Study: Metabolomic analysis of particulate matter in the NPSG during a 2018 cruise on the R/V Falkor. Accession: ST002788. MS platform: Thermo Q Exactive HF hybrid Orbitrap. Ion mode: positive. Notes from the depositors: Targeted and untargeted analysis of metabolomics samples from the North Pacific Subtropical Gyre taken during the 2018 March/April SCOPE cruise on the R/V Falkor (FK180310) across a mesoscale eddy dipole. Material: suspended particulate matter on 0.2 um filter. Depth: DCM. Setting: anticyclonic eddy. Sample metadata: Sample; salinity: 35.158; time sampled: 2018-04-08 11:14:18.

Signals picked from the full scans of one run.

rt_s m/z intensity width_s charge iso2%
846 383.400 3.6e4 16 - -
846 275.149 3.5e4 5 - -
846 159.117 3.5e4 11 - -
847 173.117 5.0e4 21 - -
847 90.526 4.8e4 22 - -
847 199.181 4.0e4 25 - -
847 325.202 3.9e4 30 - -
847 198.149 3.9e4 10 - -
848 184.030 1.3e5 194 - -
848 158.165 6.0e4 407 - -
848 196.097 4.6e4 12 - -
848 154.123 3.9e4 31 - -
848 336.326 3.8e4 7 - -
848 196.133 3.7e4 21 - -
848 140.067 3.5e4 14 - -
848 279.159 3.5e4 15 - -
849 282.970 7.4e4 65 - -
849 406.244 5.7e4 233 - -
849 253.016 5.0e4 20 - -
849 126.035 4.4e4 72 - -
849 113.097 4.4e4 81 - -
849 120.033 4.4e4 7 - -
849 165.114 3.8e4 18 - -
849 251.164 3.8e4 14 - -
850 189.160 1.0e5 23 - -
850 104.082 6.5e4 223 - -
850 83.050 4.3e4 29 - -
850 272.970 3.3e4 6 - -
851 260.186 3.5e4 11 - -
852 241.943 4.7e4 39 - -
853 142.048 3.7e4 11 - -
853 142.086 3.5e4 10 - -
853 119.036 3.5e4 5 - -
853 286.967 3.3e4 7 - -
854 185.154 4.1e4 61 - -
854 115.558 3.7e4 8 - -
854 191.107 3.5e4 28 - -
855 99.081 1.1e5 219 - -
855 196.097 3.4e4 5 - -
855 165.064 9.2e4 51 - -
856 166.098 5.4e4 198 - -
856 242.139 4.4e4 122 - -
856 357.099 4.0e4 59 - -
857 179.054 4.5e4 26 - -
857 91.543 3.9e4 5 - -
857 160.097 3.8e4 5 - -
857 418.244 3.6e4 8 - -
858 90.526 3.9e4 5 - -
858 318.112 3.9e4 30 - -
858 330.191 3.6e4 12 - -
859 137.056 3.3e4 16 - -
860 169.122 7.3e4 428 - -
860 175.112 3.7e4 17 - -
860 138.055 3.4e4 9 - -
861 364.233 1.1e5 249 - -
861 360.238 4.6e4 55 - -
861 172.097 4.5e4 60 - -
861 141.001 3.8e4 50 - -
861 378.249 3.8e4 21 - -
861 261.134 3.7e4 5 - -
861 184.105 3.4e4 19 - -
862 338.218 4.4e4 134 - -
862 229.107 3.9e4 47 - -
862 287.149 3.7e4 10 - -
863 253.180 4.6e4 25 - -
863 142.123 4.4e4 77 - -
863 274.201 4.3e4 17 - -
863 299.149 4.2e4 15 - -
863 335.189 4.2e4 14 - -
863 374.218 4.2e4 17 - -
863 167.143 4.1e4 10 - -
863 348.238 4.0e4 39 - -
863 149.133 3.8e4 11 - -
863 220.118 3.7e4 12 - -
863 232.191 3.6e4 6 - -
863 117.103 3.3e4 5 - -
864 215.128 1.3e5 515 - -
864 297.050 9.5e4 250 - -
864 232.155 7.3e4 197 - -
864 341.104 7.0e4 182 - -
864 242.020 4.3e4 16 - -
864 332.170 4.1e4 5 - -
864 318.228 4.0e4 44 - -
864 196.133 3.8e4 7 - -
864 209.154 3.7e4 47 - -
864 222.149 3.5e4 21 - -
865 200.042 1.3e5 340 - -
865 259.118 3.8e4 22 - -
865 232.119 3.6e4 5 - -
866 304.212 4.5e4 111 - -
866 366.213 4.0e4 30 - -
867 131.118 1.0e5 408 - -
867 383.400 3.6e4 15 - -
868 177.055 4.3e4 33 - -
868 308.991 3.7e4 5 - -
868 260.988 3.7e4 13 - -
869 165.114 3.9e4 15 - -
869 287.149 3.7e4 9 - -
869 83.086 3.6e4 8 - -
871 174.113 6.0e4 267 - -
871 382.244 5.4e4 182 - -
871 133.097 5.1e4 24 - -
871 232.191 4.0e4 4 - -
871 285.030 3.7e4 17 - -
872 108.081 4.3e4 48 - -
872 232.119 3.4e4 4 - -
872 220.118 3.4e4 34 - -
873 90.526 4.2e4 26 - -
874 311.186 4.3e4 115 - -
874 304.978 4.2e4 21 - -
874 152.082 4.2e4 16 - -
874 167.143 3.9e4 23 - -
874 154.123 3.5e4 10 - -
875 167.067 1.2e5 325 - -
875 224.128 4.1e4 22 - -
875 266.160 4.0e4 51 - -
875 261.134 3.7e4 30 - -
875 228.131 3.6e4 26 - -
876 196.097 3.6e4 25 - -
877 364.197 5.1e4 232 - -
877 332.170 4.1e4 39 - -
877 244.191 4.1e4 36 - -
877 105.954 3.8e4 26 - -
877 97.040 3.9e4 7 - -
878 299.149 4.1e4 14 - -
878 123.965 3.7e4 21 - -
878 346.186 3.3e4 21 - -
879 136.076 4.2e4 59 - -
879 83.050 3.4e4 37 - -
880 360.202 4.6e4 49 - -
880 110.009 4.3e4 32 - -
880 225.149 4.2e4 91 - -
880 179.054 3.8e4 16 - -
881 346.223 7.4e4 179 - -
881 414.981 3.7e4 16 - -
881 126.092 3.6e4 7 - -
882 179.997 3.9e4 9 - -
882 173.117 3.6e4 18 - -
884 292.139 3.8e4 12 - -
884 153.102 3.7e4 14 - -
885 183.034 4.2e4 34 - -
885 290.269 3.6e4 28 - -
886 178.123 4.0e4 63 - -
886 140.107 3.3e4 5 - -
887 251.164 3.8e4 25 - -
889 112.084 4.8e4 234 - -
889 120.033 4.1e4 26 - -
889 278.212 3.3e4 13 - -
890 117.103 3.8e4 12 - -
892 202.108 3.4e4 22 - -
893 90.092 6.6e4 421 - -
893 153.128 4.0e4 8 - -
893 198.149 3.8e4 16 - -
893 330.191 3.4e4 23 - -
894 138.028 9.5e4 377 - -
894 324.202 9.1e4 245 - -
894 167.071 5.6e4 67 - -
895 154.123 4.0e4 16 - -
895 184.105 3.9e4 25 - -
895 328.978 3.7e4 28 - -
895 337.205 3.7e4 8 - -
896 251.164 3.6e4 7 - -
897 143.067 5.0e4 90 - -
897 418.244 4.0e4 16 - -
897 187.144 3.8e4 63 - -
897 308.991 3.6e4 15 - -
898 274.274 7.3e4 104 - -
898 151.148 6.4e4 348 - -
898 316.212 6.3e4 222 - -
898 251.128 5.4e4 54 - -
898 141.139 5.3e4 95 - -
898 336.326 5.2e4 10 - -
898 175.112 4.9e4 6 - -
898 348.238 4.4e4 81 - -
898 241.943 4.3e4 20 - -
898 253.180 4.2e4 36 - -
898 183.036 3.5e4 8 - -
898 224.128 3.5e4 15 - -
898 165.064 9.6e4 47 - -
898 166.144 3.9e4 53 - -
898 228.232 3.4e4 6 - -
898 214.144 3.4e4 4 - -
899 227.212 4.7e4 32 - -
901 249.185 3.7e4 28 - -
903 232.191 3.8e4 26 - -
904 168.044 1.7e5 113 - -
904 224.037 5.5e4 70 - -
904 241.155 4.0e4 31 - -
905 272.186 3.7e4 15 - -
905 207.102 3.5e4 10 - -
906 95.061 1.1e5 24 - -
906 111.067 3.7e4 14 - -
907 112.062 7.1e4 17 - -
907 96.045 5.5e4 323 - -
907 350.181 4.4e4 39 - -
907 234.186 4.1e4 5 - -
907 96.089 3.6e4 6 - -
908 167.047 1.4e5 111 - -
908 96.056 5.7e4 22 - -
908 207.073 4.9e4 137 - -
